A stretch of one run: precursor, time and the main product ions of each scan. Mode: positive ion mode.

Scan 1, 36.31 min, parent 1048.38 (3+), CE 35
{"peaks": {"1491.31": 11,"1488.92": 17,"1437.00": 22,"1435.98": 14,"1378.68": 11,"1037.77": 19,"1037.02": 11,"1034.18": 72,"1031.16": 9,"1028.34": 100,"1027.59": 92,"1024.21": 68,"1022.78": 18,"1022.01": 49,"1020.09": 13,"1018.83": 43,"1018.22": 35,"1015.68": 14,"1014.80": 30,"1012.90": 15,"1012.20": 10,"1009.57": 10,"1008.53": 11,"1006.33": 12,"1002.15": 19,"1001.22": 26,"1000.31": 13,"994.98": 46,"993.29": 15,"992.22": 15,"989.33": 11,"986.78": 10,"980.21": 10,"975.22": 12,"973.89": 12,"969.71": 19}}

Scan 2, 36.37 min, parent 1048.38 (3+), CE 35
{"peaks": {"1492.11": 13,"1491.41": 15,"1489.34": 13,"1453.85": 12,"1437.17": 12,"1436.31": 27,"1379.30": 18,"1037.06": 28,"1034.06": 82,"1032.00": 12,"1028.25": 95,"1027.50": 100,"1024.75": 32,"1023.99": 44,"1022.45": 27,"1021.77": 52,"1020.37": 12,"1019.49": 14,"1018.40": 85,"1016.61": 13,"1015.71": 18,"1014.79": 28,"1014.13": 14,"1012.14": 11,"1011.32": 12,"1002.96": 12,"1001.24": 18,"995.60": 14,"994.76": 42,"992.34": 25,"988.95": 22,"975.58": 12,"974.24": 13,"973.52": 16,"969.97": 12,"958.10": 15}}

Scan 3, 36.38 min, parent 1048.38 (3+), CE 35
{"peaks": {"1496.62": 6,"1492.28": 10,"1461.36": 8,"1460.40": 7,"1437.73": 9,"1436.84": 12,"1380.09": 9,"1379.23": 11,"1370.64": 6,"1037.42": 15,"1034.40": 43,"1031.83": 10,"1028.33": 100,"1027.61": 25,"1025.26": 9,"1024.40": 41,"1022.62": 31,"1021.88": 27,"1020.41": 7,"1018.71": 48,"1016.43": 12,"1015.31": 23,"1013.24": 8,"1012.50": 9,"1009.31": 10,"1003.12": 11,"1001.36": 10,"997.34": 6,"995.48": 17,"994.76": 19,"993.25": 8,"992.47": 12,"989.23": 9,"970.20": 6,"964.61": 6,"958.18": 5}}

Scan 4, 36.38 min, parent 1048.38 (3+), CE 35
{"peaks": {"1492.66": 21,"1490.00": 8,"1461.53": 8,"1454.76": 6,"1437.90": 10,"1437.15": 17,"1380.55": 6,"1379.70": 16,"1037.96": 21,"1035.53": 8,"1034.73": 41,"1032.23": 7,"1028.61": 100,"1027.92": 13,"1025.64": 20,"1024.72": 65,"1022.59": 53,"1020.16": 6,"1018.99": 57,"1015.34": 29,"1012.72": 7,"1009.73": 14,"1003.46": 12,"1002.36": 9,"1001.35": 8,"995.52": 35,"993.49": 8,"992.47": 11,"989.43": 12,"987.43": 9,"986.45": 9,"980.53": 6,"977.29": 8,"973.83": 10,"970.33": 14,"968.26": 8}}

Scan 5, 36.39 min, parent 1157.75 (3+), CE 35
{"peaks": {"1424.61": 48,"1410.62": 44,"1352.54": 86,"1113.81": 61,"1065.47": 75,"1041.80": 33,"1013.99": 49,"974.31": 12,"964.64": 15,"885.26": 100,"880.60": 33,"877.11": 55,"830.02": 47,"750.55": 13,"701.20": 24,"407.14": 42}}

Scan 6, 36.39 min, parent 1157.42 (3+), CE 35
{"peaks": {"1685.80": 24,"1234.98": 100,"1144.94": 51,"1136.46": 42,"1108.69": 40,"1048.43": 35,"1024.56": 42,"974.42": 7,"973.55": 19,"885.35": 20,"714.08": 20,"682.38": 14,"463.37": 17}}

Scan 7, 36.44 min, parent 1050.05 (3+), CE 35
{"peaks": {"1496.48": 8,"1492.16": 22,"1454.58": 9,"1437.81": 10,"1436.90": 18,"1380.09": 9,"1379.12": 8,"1037.68": 32,"1034.55": 31,"1033.90": 10,"1031.24": 8,"1030.19": 8,"1028.30": 100,"1027.62": 25,"1024.66": 39,"1023.89": 11,"1022.74": 25,"1021.93": 24,"1020.67": 9,"1019.49": 10,"1018.60": 54,"1015.72": 22,"1014.94": 21,"1013.30": 12,"1012.54": 7,"1010.45": 7,"1009.37": 13,"1006.05": 7,"995.16": 32,"994.30": 7,"992.39": 9,"989.23": 11,"985.90": 8,"974.61": 8,"970.28": 11,"958.36": 10}}

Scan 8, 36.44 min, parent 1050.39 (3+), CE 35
{"peaks": {"1492.63": 11,"1491.86": 8,"1461.28": 9,"1454.75": 7,"1437.63": 13,"1436.81": 12,"1380.09": 8,"1379.38": 9,"1037.89": 20,"1037.26": 6,"1034.83": 27,"1034.13": 20,"1031.76": 6,"1030.84": 7,"1028.40": 100,"1024.74": 54,"1023.35": 7,"1022.44": 47,"1019.84": 10,"1018.76": 37,"1015.51": 34,"1013.14": 12,"1012.49": 8,"1009.62": 9,"1003.50": 9,"1002.40": 8,"1001.36": 12,"996.27": 8,"995.35": 30,"993.22": 8,"989.16": 8,"987.19": 7,"976.26": 7,"970.35": 8,"964.45": 8,"958.56": 13}}

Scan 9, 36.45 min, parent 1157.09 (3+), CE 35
{"peaks": {"1812.60": 6,"1577.03": 20,"1567.24": 55,"1542.64": 21,"1539.56": 8,"1461.05": 14,"1428.04": 17,"1276.10": 100,"1268.36": 5,"1139.64": 11,"1126.94": 15,"1107.38": 29,"1103.13": 29,"1000.58": 20,"992.30": 14,"887.55": 5,"875.43": 10,"680.22": 8,"641.23": 8,"625.21": 7}}

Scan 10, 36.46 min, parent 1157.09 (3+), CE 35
{"peaks": {"1739.94": 10,"1605.59": 26,"1530.94": 59,"1448.75": 49,"1315.62": 51,"1293.03": 78,"1138.78": 14,"1130.22": 100,"1129.35": 10,"1117.70": 71,"1092.58": 34,"1050.50": 25,"1036.89": 14,"1025.07": 17,"992.18": 18,"909.14": 26,"526.03": 18,"500.82": 24}}

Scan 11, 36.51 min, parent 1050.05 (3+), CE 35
{"peaks": {"1492.73": 9,"1491.77": 10,"1460.95": 9,"1460.24": 10,"1436.79": 20,"1379.20": 16,"1370.30": 9,"1038.25": 9,"1037.51": 40,"1035.18": 10,"1034.20": 59,"1031.97": 10,"1028.27": 100,"1027.62": 54,"1024.35": 63,"1023.18": 12,"1022.18": 58,"1019.69": 10,"1018.59": 57,"1015.86": 20,"1014.93": 29,"1013.97": 8,"1013.17": 11,"1012.48": 9,"1009.10": 16,"1005.93": 10,"1002.90": 9,"1001.01": 9,"995.14": 26,"993.49": 9,"992.52": 12,"989.44": 12,"986.37": 13,"969.85": 8,"965.61": 8,"964.04": 9}}

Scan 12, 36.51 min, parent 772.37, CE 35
{"peaks": {"740.33": 100}}

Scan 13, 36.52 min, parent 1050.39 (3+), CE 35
{"peaks": {"1492.60": 12,"1490.01": 7,"1461.52": 9,"1455.06": 8,"1452.55": 6,"1438.04": 7,"1437.28": 15,"1380.15": 10,"1038.01": 23,"1034.56": 36,"1032.14": 7,"1029.75": 7,"1028.59": 100,"1027.98": 15,"1026.07": 8,"1024.90": 45,"1022.60": 47,"1018.99": 50,"1016.51": 15,"1015.46": 20,"1014.81": 6,"1013.16": 11,"1012.24": 9,"1009.73": 14,"1003.54": 9,"1001.61": 12,"996.12": 17,"995.36": 20,"993.40": 15,"989.31": 10,"987.12": 7,"974.69": 7,"974.02": 7,"971.50": 7,"970.29": 14,"964.97": 9}}

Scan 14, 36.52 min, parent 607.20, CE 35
{"peaks": {"597.68": 9,"590.38": 39,"589.32": 100,"588.69": 35,"585.48": 8,"584.20": 7,"581.51": 29,"575.36": 25,"572.96": 13,"571.19": 31,"563.44": 11,"559.08": 14,"558.22": 8,"552.64": 12,"548.64": 20,"532.08": 8,"526.74": 20,"522.63": 8,"502.81": 10,"501.49": 8,"500.13": 22,"493.83": 8,"493.18": 8,"491.33": 19,"474.09": 8,"463.01": 8,"442.29": 11,"434.35": 20,"428.41": 13,"417.23": 9,"396.63": 9,"383.97": 10,"379.06": 9,"341.61": 10,"339.84": 10,"323.23": 9}}

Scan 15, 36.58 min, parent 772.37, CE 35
{"peaks": {"740.35": 100}}

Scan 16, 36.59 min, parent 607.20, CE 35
{"peaks": {"598.42": 21,"597.65": 100,"593.28": 68,"590.30": 88,"589.26": 87,"588.45": 44,"578.85": 22,"576.77": 20,"575.79": 22,"575.01": 30,"572.60": 38,"571.42": 52,"569.04": 23,"562.48": 40,"561.06": 23,"559.22": 20,"550.95": 19,"545.50": 18,"543.52": 45,"541.38": 49,"535.95": 28,"526.88": 20,"520.42": 17,"509.50": 26,"508.16": 20,"493.48": 24,"474.30": 17,"473.59": 18,"460.38": 30,"455.59": 18,"446.36": 19,"443.75": 25,"430.78": 47,"423.11": 31,"418.48": 20,"378.33": 36}}

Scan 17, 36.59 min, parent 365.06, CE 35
{"peaks": {"356.16": 3,"355.55": 4,"347.11": 23,"346.18": 17,"343.80": 3,"341.49": 3,"339.12": 5,"329.07": 3,"328.15": 3,"323.36": 5,"319.04": 12,"310.47": 4,"305.09": 6,"304.20": 5,"299.50": 15,"287.30": 3,"285.91": 4,"278.29": 4,"262.96": 2,"249.13": 9,"241.09": 2,"234.30": 3,"232.76": 6,"231.23": 3,"228.16": 3,"218.19": 8,"217.13": 100,"202.90": 3,"201.00": 8,"200.08": 5,"198.99": 15,"165.94": 4,"157.04": 9,"124.79": 2,"119.89": 3,"115.03": 4}}

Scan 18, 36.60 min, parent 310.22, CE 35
{"peaks": {"293.25": 2,"291.99": 2,"242.13": 100,"225.04": 83,"208.03": 42,"200.11": 32,"197.03": 25,"183.06": 8,"182.06": 38,"180.13": 4,"153.99": 4}}

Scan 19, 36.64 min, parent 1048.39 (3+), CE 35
{"peaks": {"1491.32": 12,"1490.41": 6,"1488.06": 8,"1460.35": 6,"1453.70": 7,"1436.18": 11,"1379.21": 6,"1378.40": 9,"1036.90": 21,"1034.22": 13,"1033.50": 36,"1027.57": 100,"1026.83": 7,"1024.18": 28,"1023.57": 28,"1022.18": 9,"1021.43": 33,"1018.34": 25,"1017.56": 23,"1015.80": 11,"1014.86": 11,"1014.22": 9,"1012.46": 10,"1011.70": 7,"1008.92": 8,"1006.41": 6,"1002.76": 9,"1000.84": 10,"996.44": 6,"994.60": 22,"992.88": 9,"991.69": 12,"988.90": 8,"985.79": 6,"969.22": 6,"967.36": 5}}

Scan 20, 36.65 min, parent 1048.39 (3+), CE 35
{"peaks": {"1491.55": 6,"1490.73": 12,"1459.61": 8,"1453.52": 6,"1436.07": 15,"1378.01": 6,"1306.60": 5,"1036.97": 19,"1033.60": 28,"1032.98": 5,"1027.41": 100,"1024.01": 18,"1023.39": 27,"1021.89": 16,"1021.20": 19,"1018.52": 15,"1017.88": 34,"1017.24": 7,"1014.34": 21,"1012.07": 9,"1011.16": 11,"1008.44": 13,"1002.62": 11,"1000.76": 11,"994.42": 32,"992.25": 9,"988.62": 8,"984.70": 5,"982.43": 6,"975.54": 8,"972.79": 8,"969.37": 11,"966.16": 6,"957.86": 10,"954.18": 6,"951.94": 6}}

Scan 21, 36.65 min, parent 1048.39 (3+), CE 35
{"peaks": {"1491.78": 9,"1490.74": 12,"1459.97": 10,"1453.96": 10,"1436.38": 16,"1379.32": 9,"1036.92": 24,"1034.23": 31,"1033.48": 34,"1031.08": 9,"1029.41": 7,"1027.77": 100,"1027.07": 16,"1024.54": 23,"1023.74": 33,"1022.52": 10,"1021.72": 28,"1020.16": 6,"1019.14": 15,"1018.29": 25,"1017.67": 21,"1016.37": 10,"1015.70": 11,"1014.92": 18,"1014.31": 10,"1012.21": 12,"1001.31": 12,"1000.50": 13,"995.13": 17,"994.26": 17,"993.23": 8,"992.36": 15,"988.76": 10,"985.98": 9,"975.44": 10,"973.17": 9}}

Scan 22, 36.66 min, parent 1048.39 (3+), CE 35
{"peaks": {"1490.72": 16,"1488.19": 7,"1459.64": 9,"1453.09": 6,"1435.66": 21,"1378.55": 11,"1377.85": 7,"1036.68": 20,"1033.42": 48,"1030.74": 9,"1029.40": 9,"1028.03": 9,"1027.21": 100,"1024.49": 8,"1023.54": 45,"1021.87": 9,"1021.19": 37,"1019.70": 6,"1017.66": 51,"1015.82": 10,"1014.14": 20,"1011.76": 10,"1010.86": 7,"1008.64": 9,"1002.23": 11,"1000.80": 9,"994.26": 21,"992.84": 5,"991.81": 12,"988.24": 8,"975.27": 7,"972.98": 9,"969.14": 8,"967.36": 7,"957.49": 7,"951.60": 6}}

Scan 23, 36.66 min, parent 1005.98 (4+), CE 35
{"peaks": {"1424.52": 5,"1423.28": 8,"1381.47": 5,"1377.87": 7,"1344.92": 5,"1337.05": 5,"1291.85": 8,"1280.14": 8,"1250.22": 5,"1226.74": 100,"1223.15": 5,"1221.87": 6,"1220.62": 16,"1214.59": 7,"1193.74": 40,"1187.58": 7,"1159.06": 5,"1138.34": 6,"1132.15": 6,"1110.98": 6,"1060.84": 5,"1054.45": 7,"994.51": 5,"991.79": 7,"990.52": 7,"985.35": 7,"979.39": 15,"971.64": 9,"969.30": 7,"966.75": 5,"942.06": 4,"928.23": 4,"909.05": 5,"874.75": 4,"805.06": 5,"721.51": 4}}

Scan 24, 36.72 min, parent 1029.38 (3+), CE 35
{"peaks": {"1463.43": 10,"1462.63": 23,"1460.19": 10,"1459.23": 8,"1431.93": 8,"1431.16": 11,"1408.18": 16,"1407.19": 16,"1378.69": 8,"1350.99": 9,"1349.69": 14,"1340.98": 11,"1017.98": 38,"1015.00": 30,"1014.36": 33,"1012.37": 15,"1008.67": 100,"1007.94": 22,"1006.04": 11,"1003.22": 24,"1002.40": 42,"1000.49": 9,"999.08": 24,"997.31": 10,"996.52": 9,"995.76": 9,"993.49": 9,"982.04": 11,"975.74": 43,"974.98": 13,"973.13": 17,"970.02": 10,"969.20": 17,"954.91": 8,"954.14": 11,"946.54": 9}}

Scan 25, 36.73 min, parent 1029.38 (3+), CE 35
{"peaks": {"1479.67": 7,"1463.11": 12,"1462.20": 22,"1460.49": 7,"1459.67": 10,"1431.20": 11,"1407.96": 11,"1407.19": 28,"1378.08": 9,"1350.50": 8,"1349.61": 20,"1017.84": 31,"1014.62": 52,"1011.95": 18,"1010.68": 6,"1008.59": 100,"1007.98": 40,"1002.52": 72,"999.00": 18,"996.40": 10,"995.70": 8,"992.95": 8,"991.81": 7,"981.51": 17,"975.45": 36,"974.49": 8,"973.34": 10,"972.66": 7,"969.91": 7,"969.26": 11,"956.52": 13,"953.77": 9,"951.85": 18,"946.43": 10,"945.57": 7,"938.53": 7}}

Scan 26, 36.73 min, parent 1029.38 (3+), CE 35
{"peaks": {"1463.63": 17,"1462.64": 47,"1459.75": 18,"1432.09": 17,"1431.18": 14,"1408.12": 26,"1407.08": 15,"1350.71": 17,"1349.80": 19,"1018.69": 21,"1017.81": 35,"1014.86": 84,"1014.03": 17,"1012.05": 17,"1009.52": 19,"1008.85": 100,"1008.23": 99,"1006.21": 15,"1003.29": 33,"1002.50": 57,"1001.40": 18,"1000.07": 26,"999.11": 25,"997.34": 13,"996.60": 14,"991.91": 15,"981.76": 21,"976.16": 32,"975.39": 64,"973.60": 17,"969.80": 18,"956.13": 14,"954.52": 18,"952.46": 17,"951.81": 19,"938.85": 14}}

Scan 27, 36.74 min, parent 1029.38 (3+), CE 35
{"peaks": {"1479.72": 6,"1471.53": 8,"1462.56": 13,"1461.92": 18,"1459.60": 16,"1453.20": 7,"1431.14": 18,"1430.31": 6,"1427.19": 7,"1422.25": 6,"1407.11": 18,"1377.70": 9,"1349.94": 11,"1349.11": 7,"1343.45": 6,"1017.68": 29,"1014.85": 11,"1014.23": 30,"1011.88": 12,"1011.08": 6,"1009.00": 7,"1008.22": 100,"1002.71": 15,"1002.07": 28,"998.93": 14,"996.45": 14,"992.96": 7,"981.42": 14,"975.30": 24,"973.17": 7,"972.51": 8,"969.56": 8,"960.09": 6,"953.81": 10,"951.83": 18,"938.54": 10}}

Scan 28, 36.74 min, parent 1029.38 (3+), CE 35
{"peaks": {"1464.04": 7,"1463.17": 24,"1460.66": 10,"1459.45": 10,"1432.13": 15,"1431.32": 11,"1427.96": 8,"1408.85": 8,"1408.04": 20,"1351.13": 13,"1350.16": 17,"1018.68": 20,"1018.07": 21,"1015.20": 58,"1012.86": 10,"1012.05": 13,"1009.48": 53,"1008.74": 100,"1006.33": 10,"1002.99": 51,"1002.15": 8,"999.34": 30,"997.62": 12,"996.85": 10,"995.99": 12,"987.74": 7,"982.92": 8,"982.08": 10,"976.07": 43,"975.27": 16,"973.31": 14,"969.99": 16,"966.50": 8,"954.72": 11,"951.97": 10,"947.61": 8}}

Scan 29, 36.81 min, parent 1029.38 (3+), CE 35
{"peaks": {"1463.29": 13,"1462.32": 27,"1460.87": 9,"1459.61": 9,"1431.31": 11,"1427.60": 10,"1407.63": 23,"1378.20": 8,"1349.90": 20,"1340.81": 7,"1018.38": 16,"1017.63": 26,"1015.11": 26,"1014.44": 44,"1011.93": 8,"1010.60": 10,"1009.12": 38,"1008.39": 100,"1003.17": 18,"1002.36": 41,"1000.70": 13,"998.96": 16,"997.35": 13,"996.40": 14,"992.29": 9,"981.64": 12,"975.82": 22,"975.16": 29,"973.93": 9,"972.94": 22,"969.76": 14,"964.06": 8,"951.99": 18,"948.63": 8,"945.72": 8,"938.77": 12}}

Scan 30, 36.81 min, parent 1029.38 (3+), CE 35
{"peaks": {"1462.61": 28,"1461.89": 10,"1459.75": 9,"1431.32": 11,"1407.71": 17,"1406.75": 12,"1378.28": 12,"1350.18": 20,"1349.26": 11,"1018.42": 9,"1017.69": 25,"1015.19": 12,"1014.43": 38,"1012.12": 14,"1011.30": 7,"1010.37": 7,"1008.58": 100,"1007.92": 31,"1005.28": 10,"1002.62": 52,"1001.74": 15,"1000.44": 11,"999.05": 25,"996.71": 15,"991.15": 8,"981.79": 11,"975.80": 18,"975.19": 37,"973.09": 19,"969.73": 15,"966.82": 7,"965.90": 10,"952.51": 7,"951.71": 18,"948.44": 9,"938.85": 8}}

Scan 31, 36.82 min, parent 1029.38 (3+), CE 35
{"peaks": {"1463.48": 9,"1462.74": 19,"1460.34": 9,"1459.13": 7,"1432.09": 10,"1431.20": 13,"1408.19": 18,"1407.53": 10,"1406.68": 8,"1379.20": 8,"1350.60": 18,"1349.58": 10,"1018.04": 34,"1014.76": 52,"1012.29": 20,"1008.96": 100,"1008.24": 63,"1006.50": 8,"1005.57": 8,"1003.19": 39,"1002.40": 34,"1001.09": 10,"999.97": 11,"999.18": 15,"995.63": 9,"993.44": 13,"981.94": 12,"976.15": 28,"975.43": 46,"973.32": 13,"969.28": 15,"963.63": 8,"954.33": 13,"952.21": 12,"951.40": 10,"939.36": 9}}

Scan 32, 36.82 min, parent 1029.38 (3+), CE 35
{"peaks": {"1466.24": 6,"1462.62": 6,"1461.98": 14,"1459.73": 9,"1431.30": 10,"1427.70": 6,"1424.79": 6,"1407.18": 22,"1378.34": 6,"1372.36": 6,"1349.99": 17,"1349.35": 17,"1264.53": 6,"1017.73": 20,"1014.36": 52,"1011.78": 14,"1010.49": 11,"1009.22": 7,"1008.26": 100,"1005.90": 6,"1002.54": 39,"1001.91": 12,"1000.77": 9,"999.96": 8,"998.92": 17,"996.76": 25,"993.13": 8,"992.22": 8,"981.57": 14,"975.28": 32,"972.62": 18,"969.28": 12,"965.76": 9,"954.50": 8,"951.81": 18,"938.60": 7}}

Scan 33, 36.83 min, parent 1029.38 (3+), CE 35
{"peaks": {"1463.18": 16,"1462.18": 11,"1432.16": 8,"1408.22": 18,"1378.95": 9,"1351.02": 14,"1350.20": 15,"1018.27": 23,"1015.96": 7,"1015.20": 29,"1014.56": 15,"1012.88": 8,"1012.11": 13,"1010.89": 8,"1009.51": 37,"1008.72": 100,"1006.49": 8,"1003.38": 32,"1002.53": 23,"1000.56": 8,"999.36": 19,"997.82": 10,"997.06": 9,"995.39": 8,"982.42": 12,"976.20": 18,"975.50": 29,"973.75": 7,"973.07": 8,"970.10": 16,"969.17": 8,"954.21": 9,"952.40": 24,"950.99": 7,"946.37": 9,"939.14": 8}}

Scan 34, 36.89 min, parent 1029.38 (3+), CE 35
{"peaks": {"1463.01": 20,"1462.25": 20,"1460.23": 11,"1459.32": 11,"1431.93": 15,"1431.13": 17,"1407.65": 23,"1406.96": 12,"1350.73": 16,"1349.67": 22,"1018.44": 16,"1017.81": 31,"1015.14": 27,"1014.50": 48,"1012.56": 11,"1011.61": 18,"1008.89": 100,"1008.19": 94,"1005.63": 13,"1002.49": 76,"999.24": 32,"997.14": 16,"996.00": 16,"991.26": 16,"981.68": 24,"975.83": 51,"975.08": 47,"973.81": 12,"973.16": 19,"969.93": 15,"969.23": 11,"967.29": 11,"966.19": 11,"953.88": 14,"951.85": 17,"938.77": 11}}

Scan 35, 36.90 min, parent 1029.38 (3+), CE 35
{"peaks": {"1462.97": 15,"1462.33": 26,"1460.26": 9,"1431.86": 11,"1431.10": 15,"1427.25": 9,"1407.26": 21,"1350.47": 9,"1349.68": 21,"1265.35": 11,"1017.82": 37,"1014.73": 48,"1013.98": 20,"1012.36": 13,"1011.39": 11,"1008.75": 73,"1008.13": 100,"1005.77": 9,"1002.53": 58,"998.98": 26,"996.93": 11,"996.00": 17,"993.36": 15,"992.19": 12,"991.42": 9,"981.56": 17,"975.64": 30,"974.90": 20,"973.40": 16,"969.81": 14,"969.10": 15,"963.58": 10,"956.22": 11,"954.22": 14,"951.77": 19,"945.91": 9}}

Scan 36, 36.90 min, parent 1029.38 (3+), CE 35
{"peaks": {"1463.14": 25,"1462.24": 17,"1460.20": 10,"1432.09": 9,"1431.18": 13,"1408.07": 21,"1407.22": 17,"1350.65": 15,"1349.66": 17,"1018.55": 23,"1017.80": 24,"1014.99": 54,"1014.19": 20,"1012.56": 16,"1011.62": 11,"1009.03": 100,"1008.30": 79,"1002.82": 62,"1001.87": 10,"999.18": 18,"997.03": 20,"995.82": 10,"994.65": 9,"993.31": 10,"981.97": 15,"981.02": 9,"976.07": 43,"975.26": 21,"973.67": 17,"972.63": 17,"969.74": 26,"954.93": 14,"954.07": 9,"952.58": 11,"951.69": 14,"938.78": 12}}

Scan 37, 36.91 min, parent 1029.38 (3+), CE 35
{"peaks": {"1462.14": 25,"1460.08": 5,"1459.05": 7,"1453.32": 6,"1431.46": 9,"1430.74": 7,"1422.46": 5,"1418.85": 7,"1407.54": 8,"1406.88": 11,"1377.76": 7,"1349.66": 19,"1017.43": 6,"1014.54": 38,"1013.85": 9,"1012.39": 6,"1011.56": 7,"1008.23": 100,"1002.34": 49,"1000.75": 7,"998.78": 13,"996.57": 9,"991.77": 6,"981.44": 15,"975.19": 42,"973.10": 13,"969.16": 21,"967.05": 8,"964.83": 5,"963.57": 5,"956.25": 10,"953.93": 7,"951.75": 15,"945.95": 10,"942.56": 6,"938.68": 5}}

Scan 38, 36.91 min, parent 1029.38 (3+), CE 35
{"peaks": {"1463.07": 45,"1460.76": 13,"1459.85": 16,"1432.71": 12,"1431.63": 17,"1428.17": 12,"1408.87": 13,"1408.03": 16,"1350.62": 23,"1306.97": 11,"1020.68": 13,"1018.43": 53,"1015.79": 22,"1015.00": 65,"1012.60": 13,"1009.35": 78,"1008.67": 100,"1006.45": 18,"1003.90": 17,"1002.93": 57,"1001.08": 22,"999.19": 15,"997.95": 11,"996.93": 20,"993.66": 20,"991.77": 15,"982.63": 11,"982.01": 20,"975.89": 66,"973.50": 22,"969.74": 26,"964.31": 16,"956.89": 17,"954.63": 22,"953.40": 12,"952.22": 19}}

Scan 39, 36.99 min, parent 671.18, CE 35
{"peaks": {"556.18": 3,"509.07": 92,"347.08": 100}}

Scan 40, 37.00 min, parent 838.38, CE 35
{"peaks": {"822.31": 14,"821.39": 97,"820.53": 100,"819.36": 7,"811.36": 15,"810.36": 97,"804.34": 29,"803.40": 18,"802.64": 5,"794.32": 19,"793.33": 81,"786.36": 7,"779.41": 5,"778.47": 5,"777.33": 6,"776.35": 17,"718.27": 8,"710.26": 7,"709.38": 20,"691.38": 9,"682.21": 7,"681.35": 6,"675.35": 5,"674.34": 4,"665.20": 5,"664.43": 6,"658.42": 11,"651.11": 5,"647.21": 4,"618.18": 9,"601.38": 8,"599.44": 5,"590.19": 5,"581.30": 6,"580.12": 5,"462.25": 9}}

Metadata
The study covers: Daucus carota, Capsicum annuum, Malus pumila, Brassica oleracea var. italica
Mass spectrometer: LTQ-FT (Thermo Fisher Scientific)
Sample: organism: Spinacia oleracea; tissue: shoot; isolate: KDRI2022_SE62_KP013
Title: LC-MS analysis of 15 vegetables and fruits
Repository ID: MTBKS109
